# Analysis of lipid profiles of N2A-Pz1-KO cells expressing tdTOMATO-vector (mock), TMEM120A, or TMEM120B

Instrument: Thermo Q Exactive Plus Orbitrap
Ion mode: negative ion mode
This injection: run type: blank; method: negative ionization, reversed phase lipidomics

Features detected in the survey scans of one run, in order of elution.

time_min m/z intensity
14.71 200.9610 2.0e4
14.71 418.3254 1.9e4
14.72 567.4366 3.7e4
14.72 264.1606 3.0e4
14.72 758.6096 3.0e4
14.72 201.1497 2.7e4
14.73 621.4739 5.0e4
14.73 432.0290 2.9e4
14.73 402.9907 2.8e4
14.73 489.8982 2.6e4
14.73 211.0589 2.1e4
14.73 430.0576 2.0e4
14.73 363.2518 2.0e4
14.74 257.2398 8.1e4
14.74 589.5178 2.3e4
14.74 580.3962 2.2e4
14.75 286.2025 2.7e4
14.75 392.9752 2.7e4
14.75 873.7101 2.7e4
14.75 299.1491 2.5e4
14.75 568.4400 2.0e4
14.75 319.2461 2.0e4
14.75 273.0981 2.4e4
14.75 552.9072 2.3e4
14.75 283.1553 2.0e4
14.75 320.9469 2.0e4
14.75 201.9409 2.0e4
14.75 301.1657 1.9e4
14.76 467.0060 3.9e4
14.76 450.2449 3.2e4
14.76 213.0769 2.1e4
14.77 467.3031 4.4e4
14.77 766.6310 3.2e4
14.78 447.0058 1.9e4
14.79 413.2893 2.6e4
14.79 234.1582 2.5e4
14.79 313.1754 2.1e4
14.79 231.1238 2.1e4
14.79 364.9787 2.0e4
14.80 765.6278 6.6e4
14.80 469.2030 1.9e4
14.80 203.0926 1.9e4
14.81 609.9022 6.9e4
14.81 625.6144 5.1e4
14.81 496.9728 3.3e4
14.81 509.9748 3.0e4
14.81 202.9398 2.5e4
14.81 321.2105 2.2e4
14.81 698.4723 2.2e4
14.81 669.6040 2.1e4
14.81 254.2208 2.3e4
14.82 509.5212 2.7e4
14.82 435.4206 2.4e4
14.82 239.0928 2.3e4
14.83 655.5518 7.2e4
14.83 298.0467 3.4e4
14.83 285.0831 3.0e4
14.83 341.2228 3.0e4
14.83 611.5989 2.8e4
14.83 505.4238 2.4e4
14.83 214.1895 1.9e4
14.84 449.4364 5.9e4
14.84 609.4505 3.3e4
14.84 387.0038 2.9e4
14.84 256.9783 2.3e4
14.85 241.0198 8.5e4
14.85 506.5023 2.9e4
14.85 589.5177 2.3e4
14.85 409.1667 2.2e4
14.85 523.3312 2.0e4
14.86 412.2857 6.8e4
14.86 523.5367 3.5e4
14.86 283.2281 2.1e4
14.87 656.5551 2.5e4
14.88 269.0883 4.0e4
14.88 241.1083 3.4e4
14.88 207.0124 2.7e4
14.88 454.9908 2.1e4
14.88 394.1751 2.0e4
14.88 428.2866 1.9e4
14.88 480.3262 2.4e4
14.88 213.0154 2.3e4
14.88 466.8473 2.2e4
14.88 426.9945 2.0e4
14.89 699.4801 5.7e4
14.89 505.4988 4.8e4
14.89 744.9541 2.2e4
14.89 239.9872 2.1e4
14.90 712.4877 5.2e4
14.90 571.5228 3.1e4
14.90 701.5141 2.3e4
14.90 557.5071 1.9e4
14.91 640.6333 5.5e4
14.91 615.5339 2.7e4
14.92 299.0440 2.8e4
14.92 243.1966 2.2e4
14.92 269.8378 2.2e4
14.92 347.2774 2.2e4
14.93 455.1873 3.0e4
14.94 617.5495 4.3e4
14.94 229.1082 2.1e4
14.95 433.0449 2.5e4
14.95 598.5415 2.4e4
14.95 281.1429 2.2e4
14.95 313.1916 2.0e4
14.96 405.8194 2.1e4
14.96 344.0909 2.1e4
14.96 348.2755 2.1e4
14.96 289.9928 2.0e4
14.97 466.3106 2.8e4
14.97 770.6907 2.6e4
14.97 343.1761 2.4e4
14.97 463.4520 2.2e4
14.98 279.1633 3.1e4
14.99 747.6304 2.5e4
14.99 201.9409 2.3e4
14.99 234.1581 2.1e4
15.00 341.2696 3.2e4
15.00 369.9974 2.3e4
15.00 794.6620 2.2e4
15.00 309.2799 2.1e4
15.01 241.9834 2.5e4
15.01 202.9398 2.2e4
15.01 239.1290 8.3e4
15.01 551.5678 2.7e4
15.01 269.1758 2.1e4
15.01 489.8723 2.1e4
15.02 713.4952 6.1e4
15.02 623.6100 3.2e4
15.02 793.6587 3.1e4
15.02 464.8504 2.4e4
15.02 295.8199 2.4e4
15.02 705.9218 2.1e4
15.03 469.2030 2.7e4
15.03 700.9888 2.1e4
15.03 211.0589 2.1e4
15.04 557.4942 2.8e4
15.04 481.0216 2.1e4
15.04 355.1115 2.1e4
15.04 301.2173 2.1e4
15.05 340.3301 2.3e4
15.06 273.0981 2.7e4
15.06 539.5041 2.2e4
15.06 259.0642 1.9e4
15.07 708.6526 2.8e4
15.07 243.1238 2.7e4
15.07 596.5452 2.3e4
15.07 523.3311 2.1e4
15.07 659.5386 2.0e4
15.07 713.9972 4.6e4
15.07 700.4845 4.2e4
15.07 411.3480 2.6e4
15.07 201.9409 2.5e4
15.07 214.1895 2.1e4
15.08 429.0510 7.8e4
15.08 394.9759 2.3e4
15.08 400.9528 2.2e4
15.08 475.1749 2.1e4
15.08 303.1450 2.1e4
15.08 394.1751 2.1e4
15.08 699.9821 2.0e4
15.09 726.5028 3.4e4
15.09 548.5489 3.0e4
15.09 279.1272 2.8e4
15.09 309.2800 2.3e4
15.09 685.5913 2.0e4
15.10 371.0660 5.9e4
15.10 253.1447 3.9e4
15.10 292.0615 2.2e4
15.10 224.0318 2.1e4
15.11 365.2366 3.9e4
15.11 354.3458 2.0e4
15.12 562.5651 7.4e4
15.12 667.6609 4.9e4
15.12 263.9498 4.5e4
15.12 478.4710 2.4e4
15.13 727.0051 3.0e4
15.13 418.3256 2.9e4
15.13 309.1735 2.6e4
15.13 548.9131 2.3e4
15.13 519.1492 2.3e4
15.13 547.5455 6.0e4
15.13 213.0153 2.2e4
15.13 313.1916 2.0e4
15.14 477.4677 7.3e4
15.14 389.2698 2.9e4
15.14 213.0382 2.1e4
15.14 289.9982 1.9e4
15.15 255.1604 4.2e4
15.15 544.9659 3.8e4
15.15 239.0926 3.0e4
15.15 481.1239 2.4e4
15.15 234.1582 2.1e4
15.15 346.2851 2.0e4
15.15 363.2517 2.0e4
15.15 599.5541 1.9e4
15.16 714.5003 2.7e4
15.16 320.9469 2.5e4
15.16 229.1809 2.4e4
15.16 503.4832 2.3e4
